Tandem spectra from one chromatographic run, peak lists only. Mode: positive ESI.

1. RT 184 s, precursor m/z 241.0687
98.976=999
99.979=98
116.985=191
158.996=117

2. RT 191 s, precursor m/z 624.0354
477.989=41
540.006=103
622.029=999

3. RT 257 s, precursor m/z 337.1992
71.086=35
98.975=63
137.131=33
138.066=49
160.985=30
178.999=36
179.043=30
197.089=31
208.122=32
217.988=44
234.904=32
245.023=30
249.149=57
256.964=152
263.023=30
274.996=38
293.174=158
337.199=999

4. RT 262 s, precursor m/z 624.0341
540.008=102
622.029=999

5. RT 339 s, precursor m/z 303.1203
93.072=74
97.990=61
101.972=75
105.071=134
115.056=75
133.064=341
134.070=116
137.094=59
151.075=175
151.097=110
159.020=67
160.991=228
161.095=194
179.001=91
179.106=999
197.016=59
207.040=75
268.095=58

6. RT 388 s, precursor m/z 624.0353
540.007=101
622.029=999

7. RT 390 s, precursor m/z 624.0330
540.006=111
622.029=999

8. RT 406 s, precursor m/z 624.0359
540.006=107
622.029=999

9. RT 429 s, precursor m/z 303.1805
118.998=97
121.013=999
122.013=56
137.008=356
138.009=66
153.004=47
160.989=51
175.060=81
203.092=266
219.087=74

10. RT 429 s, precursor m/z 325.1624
118.997=85
121.014=999
122.015=123
137.008=270
153.004=62
186.224=98
203.092=230
204.091=55
219.086=107
285.170=53

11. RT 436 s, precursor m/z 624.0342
540.005=102
622.029=999

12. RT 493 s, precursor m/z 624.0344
540.009=114
622.029=999

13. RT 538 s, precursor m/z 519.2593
67.057=63
121.107=61
141.052=61
156.944=72
157.082=125
185.084=63
195.099=77
197.095=80
208.097=60
214.050=59
254.057=61
309.203=61
364.171=84
365.234=59
459.343=105
517.239=64
517.381=61
519.261=999

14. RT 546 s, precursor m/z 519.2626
131.008=36
154.082=42
171.117=41
171.136=38
209.081=39
237.109=63
237.999=42
245.153=32
251.053=38
295.154=51
310.106=42
312.000=32
327.915=36
364.170=33
386.261=33
425.876=34
517.383=42
519.264=999

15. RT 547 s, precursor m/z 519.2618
151.148=59
181.081=39
185.135=32
195.107=36
196.101=41
220.988=30
232.057=40
251.047=32
254.038=35
279.125=32
363.177=53
364.182=144
377.307=35
433.293=30
443.189=35
517.310=33
517.417=34
519.261=999

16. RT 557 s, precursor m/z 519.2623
104.994=32
111.125=32
139.112=36
151.154=28
179.106=31
189.964=29
195.098=32
210.080=60
260.163=52
273.184=27
275.105=28
303.192=34
365.185=31
382.288=44
403.283=34
473.417=28
517.379=49
519.262=999

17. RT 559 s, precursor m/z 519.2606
123.043=44
137.132=24
147.116=24
151.116=29
159.066=41
160.088=30
167.084=23
168.011=23
197.973=25
239.093=25
254.040=27
263.130=28
299.236=24
381.299=35
463.303=65
517.321=23
517.356=25
519.260=999

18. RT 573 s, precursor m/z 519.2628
71.086=25
109.026=16
182.119=16
197.074=21
200.066=17
206.109=19
210.077=32
217.949=18
227.181=15
258.156=17
260.169=26
335.222=16
363.168=23
364.179=15
397.163=17
401.385=16
517.337=21
519.261=999

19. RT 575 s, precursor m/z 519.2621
104.992=16
123.044=17
155.076=14
232.064=28
247.132=16
261.163=14
268.017=13
287.138=14
309.136=15
349.118=13
359.200=13
363.248=18
365.168=16
374.910=20
436.974=14
460.277=15
476.997=14
519.260=999

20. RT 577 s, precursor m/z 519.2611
104.991=23
138.058=17
149.133=19
151.081=34
189.020=19
198.080=19
198.160=21
213.139=20
225.107=18
251.042=31
259.243=19
260.167=37
349.716=17
356.115=18
369.189=17
419.242=18
450.194=22
519.262=999

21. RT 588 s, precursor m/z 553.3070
207.101=31
271.163=22
295.142=23
319.297=22
363.174=88
364.173=27
409.083=40
419.233=46
451.293=23
550.629=108
551.354=54
551.396=23
551.632=534
553.306=999

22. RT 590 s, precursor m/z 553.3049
177.089=26
213.160=28
277.143=26
307.109=48
363.171=164
364.174=43
366.183=25
372.169=24
389.129=25
413.271=62
467.299=24
468.998=29
470.944=24
511.301=31
550.623=130
551.398=44
551.631=586
553.306=999

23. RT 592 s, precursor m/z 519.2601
150.021=16
192.119=15
196.107=14
223.095=14
241.069=17
251.053=16
301.132=16
308.119=14
323.070=19
323.163=15
363.170=15
383.242=16
389.309=27
414.268=17
421.344=14
517.334=16
517.372=23
519.261=999

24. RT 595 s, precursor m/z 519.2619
193.085=16
209.080=23
231.080=14
243.156=19
251.139=21
297.208=16
307.111=15
308.110=18
347.177=16
363.171=38
364.180=17
403.238=20
419.231=15
481.284=49
481.377=16
517.384=30
517.425=21
519.261=999

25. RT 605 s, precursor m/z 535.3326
251.047=207
281.291=58
282.280=171
299.305=65
307.111=486
308.117=59
363.171=999
364.177=289
419.236=269
420.239=72
441.217=141
475.299=90
495.264=90
497.279=799
498.284=113

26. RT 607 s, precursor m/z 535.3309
251.046=159
282.281=235
299.308=48
307.109=352
308.114=100
363.172=999
364.175=231
419.234=395
420.241=129
441.217=76
475.301=97
495.264=55
497.280=535
498.283=94

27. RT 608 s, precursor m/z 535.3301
251.046=176
282.278=132
307.108=428
308.111=105
363.172=999
364.173=300
419.232=282
420.235=112
441.217=65
475.298=53
497.280=488
498.284=88
533.336=42

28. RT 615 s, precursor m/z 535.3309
251.048=207
252.053=41
282.280=114
307.108=495
308.114=93
363.172=999
364.176=222
419.234=342
420.237=77
441.215=55
475.299=89
497.280=270
498.279=46

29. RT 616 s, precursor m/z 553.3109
251.048=165
282.278=114
288.192=47
296.261=49
299.309=52
307.110=539
308.113=78
349.194=44
363.171=999
364.176=200
419.231=226
420.241=149
475.302=134
476.310=66
551.352=58
551.635=335

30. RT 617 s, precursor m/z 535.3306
251.046=310
281.292=48
282.278=118
299.306=54
307.109=693
308.114=112
363.171=999
364.175=283
419.233=483
420.239=82
475.298=100
497.278=329
498.283=63

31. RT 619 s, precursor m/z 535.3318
251.047=115
281.293=50
282.278=130
307.109=452
308.114=118
363.171=999
364.176=283
365.172=64
419.235=318
420.239=118
441.218=44
475.296=93
497.278=314
498.283=56

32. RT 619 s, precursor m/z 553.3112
186.139=47
251.048=240
281.299=55
282.278=69
296.259=86
297.266=55
305.101=58
307.110=530
308.111=159
363.173=999
364.179=273
419.235=421
420.242=196
422.971=43
475.304=136
476.295=45
551.521=86
551.634=324

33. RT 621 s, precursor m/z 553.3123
81.073=57
149.137=79
195.097=86
251.049=109
251.129=80
252.054=80
296.266=71
307.108=402
308.112=127
363.173=999
364.177=294
419.233=320
420.240=115
475.295=144
476.291=62
550.631=138
551.353=65
551.632=339

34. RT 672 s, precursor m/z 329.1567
98.985=214
103.064=220
109.106=373
123.040=277
126.091=248
131.083=260
150.057=248
176.114=237
187.224=519
229.105=519
273.166=226
327.251=497
327.382=999
329.157=581

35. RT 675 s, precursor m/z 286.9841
97.063=104
120.043=104
120.099=106
146.057=131
147.064=133
148.033=88
157.086=140
161.986=99
165.092=115
172.078=108
174.056=174
175.063=750
176.075=86
186.054=999
188.069=325
200.071=90
216.133=117
285.306=108

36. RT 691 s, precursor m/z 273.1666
148.087=63
167.109=70
175.063=56
187.014=63
188.073=71
203.175=52
232.063=206
233.061=66
273.167=999

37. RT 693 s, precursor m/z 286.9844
72.081=156
121.099=156
147.068=587
175.062=999
186.052=587
188.071=769
189.079=279
210.079=224
217.180=159
218.118=175
228.105=175
245.962=133
285.175=162

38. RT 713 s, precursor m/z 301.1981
117.071=55
255.155=99
301.197=999

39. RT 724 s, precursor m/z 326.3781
155.147=64
177.089=57
186.224=257
240.100=52
242.171=47
326.381=999

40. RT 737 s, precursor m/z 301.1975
117.079=95
121.065=90
146.055=57
159.115=103
175.064=55
186.051=63
240.231=51
301.197=999

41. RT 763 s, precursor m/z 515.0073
104.992=503
186.994=999
187.999=46
268.997=457

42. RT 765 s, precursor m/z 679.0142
104.992=150
186.995=458
268.998=999
270.002=69
351.001=46
433.005=154

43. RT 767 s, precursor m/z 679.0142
104.992=101
186.995=414
268.998=999
270.002=82
433.004=123

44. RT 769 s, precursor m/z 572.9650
80.951=50
104.992=625
162.051=84
162.950=48
164.030=120
186.994=999
187.996=57
202.967=55
228.982=131
244.953=693
246.950=123
266.889=67
268.998=646
270.001=89

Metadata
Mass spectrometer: impact
Study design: Pseudomonas aeruginosa PAO1 was grown statically for 72 h in nine artificial sputum media formulations and LB to compare secondary metabolite production. Each medium had growth wells and cell-free control wells. A follow-up compared SCFM1 with SCFM1 plus porcine gastric mucin.
Run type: standard
Time: 72 h
Setting: static 24-well plate, 37 C
Project: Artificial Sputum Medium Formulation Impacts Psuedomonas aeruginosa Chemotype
